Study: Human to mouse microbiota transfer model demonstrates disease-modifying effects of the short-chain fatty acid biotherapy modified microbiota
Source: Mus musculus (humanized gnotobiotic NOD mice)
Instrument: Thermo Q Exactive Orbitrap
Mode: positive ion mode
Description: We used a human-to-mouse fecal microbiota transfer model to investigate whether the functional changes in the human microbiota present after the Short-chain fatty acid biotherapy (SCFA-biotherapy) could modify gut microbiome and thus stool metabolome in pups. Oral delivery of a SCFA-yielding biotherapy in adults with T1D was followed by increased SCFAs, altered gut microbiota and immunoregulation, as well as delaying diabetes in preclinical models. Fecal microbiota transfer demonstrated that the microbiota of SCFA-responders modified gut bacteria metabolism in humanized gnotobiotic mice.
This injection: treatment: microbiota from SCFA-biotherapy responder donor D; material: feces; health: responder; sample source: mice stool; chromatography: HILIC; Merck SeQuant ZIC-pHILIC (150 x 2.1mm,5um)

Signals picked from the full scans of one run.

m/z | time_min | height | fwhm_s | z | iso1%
148.1157 | 18.24 | 3.9e6 | 17 | - | -
116.0820 | 18.25 | 4.7e6 | 53 | - | -
346.1765 | 18.25 | 2.3e6 | 28 | - | -
383.1234 | 18.25 | 1.3e6 | 17 | - | -
276.1961 | 18.27 | 1.6e6 | 151 | - | -
152.1074 | 18.27 | 1.1e6 | 19 | - | -
323.1970 | 18.30 | 2.0e6 | 24 | - | -
425.2138 | 18.33 | 1.7e6 | 17 | 1 | 25
323.1600 | 18.33 | 1.2e6 | 35 | - | -
210.1606 | 18.35 | 1.4e6 | 36 | - | -
238.1553 | 18.36 | 2.8e6 | 73 | - | -
359.1546 | 18.36 | 2.1e6 | 17 | - | -
223.1118 | 18.36 | 1.3e6 | 13 | - | -
290.1720 | 18.38 | 1.6e6 | 36 | - | -
406.1955 | 18.38 | 1.1e6 | 22 | - | -
280.1765 | 18.47 | 1.8e6 | 26 | - | -
188.1161 | 18.47 | 1.4e6 | 14 | - | -
267.1569 | 18.52 | 2.2e6 | 21 | - | -
334.1767 | 18.55 | 2.7e6 | 30 | 1 | 23
211.1447 | 18.55 | 2.0e6 | 52 | 1 | 14
330.1819 | 18.61 | 2.6e6 | 36 | 1 | 20
195.1239 | 18.61 | 1.5e6 | 21 | 2 | 16
280.2021 | 18.63 | 1.4e6 | 29 | - | -
375.2127 | 18.68 | 3.1e6 | 48 | - | -
437.1878 | 18.69 | 1.3e6 | 18 | 1 | 20
316.1368 | 18.72 | 1.8e6 | 16 | - | -
199.1196 | 18.72 | 1.7e6 | 23 | - | -
392.1306 | 18.75 | 1.4e6 | 14 | 1 | 18
178.1442 | 18.77 | 1.1e6 | 26 | - | -
118.0865 | 18.80 | 2.2e6 | 86 | - | -
106.0864 | 18.81 | 2.4e6 | 32 | - | -
125.0905 | 18.85 | 1.3e6 | 30 | - | -
241.1552 | 18.86 | 5.1e6 | 51 | - | -
279.1708 | 18.86 | 1.4e6 | 27 | - | -
449.2403 | 18.86 | 1.1e6 | 28 | - | -
355.2230 | 18.88 | 3.5e6 | 35 | - | -
320.1823 | 18.88 | 3.3e6 | 13 | 1 | 23
293.1713 | 18.89 | 3.3e6 | 55 | - | -
126.0916 | 18.89 | 1.8e6 | 30 | - | -
143.1182 | 18.91 | 3.0e6 | 32 | 1 | 11
277.1771 | 18.91 | 1.3e6 | 23 | - | -
267.1909 | 18.96 | 1.3e6 | 31 | - | -
281.1865 | 18.97 | 2.3e6 | 30 | - | -
278.1871 | 19.05 | 1.3e6 | 63 | - | -
352.1798 | 19.06 | 1.9e6 | 20 | 1 | 22
309.1452 | 19.08 | 1.5e6 | 34 | - | -
137.1076 | 19.10 | 2.1e6 | 33 | - | -
171.1132 | 19.10 | 1.8e6 | 174 | - | -
191.1549 | 19.10 | 1.6e6 | 85 | - | -
310.2130 | 19.10 | 1.4e6 | 33 | - | -
279.1557 | 19.11 | 3.4e6 | 30 | 1 | 11
212.1762 | 19.11 | 1.2e6 | 30 | - | -
282.1939 | 19.11 | 1.2e6 | 28 | - | -
183.1134 | 19.16 | 1.3e6 | 38 | - | -
311.1970 | 19.16 | 1.3e6 | 24 | - | -
318.1818 | 19.17 | 1.4e6 | 32 | 1 | 31
193.1342 | 19.19 | 2.6e6 | 53 | - | -
243.1456 | 19.24 | 2.2e6 | 24 | - | -
345.2024 | 19.24 | 1.7e6 | 27 | - | -
157.1340 | 19.25 | 4.4e6 | 28 | - | -
206.1524 | 19.25 | 4.0e6 | 28 | - | -
377.1736 | 19.25 | 1.1e6 | 30 | - | -
294.0648 | 19.33 | 1.2e6 | 16 | - | -
270.1817 | 19.35 | 2.3e6 | 39 | - | -
196.1451 | 19.39 | 1.8e6 | 37 | - | -
296.1973 | 19.41 | 3.9e6 | 41 | - | -
452.2002 | 19.41 | 3.2e6 | 26 | - | -
205.1553 | 19.42 | 2.5e6 | 26 | - | -
250.1655 | 19.42 | 1.3e6 | 31 | - | -
346.1765 | 19.44 | 2.9e6 | 39 | 1 | 26
253.1749 | 19.44 | 2.1e6 | 24 | - | -
270.6428 | 19.44 | 1.3e6 | 15 | - | -
319.1622 | 19.47 | 5.5e6 | 23 | - | -
167.1183 | 19.50 | 3.8e6 | 65 | - | -
374.2369 | 19.52 | 1.3e6 | 107 | - | -
161.1289 | 19.53 | 1.6e6 | 37 | - | -
282.1571 | 19.55 | 1.3e6 | 25 | - | -
296.1346 | 19.63 | 1.3e6 | 66 | - | -
359.1957 | 19.63 | 1.3e6 | 29 | - | -
304.1659 | 19.63 | 1.2e6 | 84 | - | -
242.1614 | 19.64 | 1.7e6 | 28 | - | -
321.0932 | 19.66 | 1.3e6 | 12 | - | -
364.1869 | 19.69 | 2.1e6 | 35 | - | -
345.1813 | 19.71 | 1.9e6 | 25 | - | -
409.1969 | 19.75 | 2.3e6 | 42 | - | -
398.2039 | 19.79 | 2.9e6 | 59 | 1 | 22
273.1566 | 19.79 | 2.0e6 | 17 | - | -
424.2079 | 19.79 | 1.2e6 | 19 | - | -
148.0971 | 19.80 | 5.9e6 | 63 | - | -
128.1072 | 19.80 | 5.3e6 | 25 | - | -
254.1869 | 19.80 | 1.5e6 | 63 | - | -
454.3476 | 19.82 | 5.6e6 | 246 | - | -
213.1355 | 19.82 | 2.4e6 | 18 | - | -
423.2283 | 19.85 | 1.5e6 | 22 | - | -
373.2337 | 19.86 | 5.9e6 | 442 | - | -
326.2079 | 19.86 | 2.4e6 | 39 | - | -
340.0198 | 19.86 | 1.5e6 | 11 | - | -
182.1028 | 19.88 | 1.6e6 | 42 | - | -
237.1238 | 19.88 | 1.3e6 | 33 | - | -
368.2179 | 19.88 | 1.3e6 | 34 | - | -
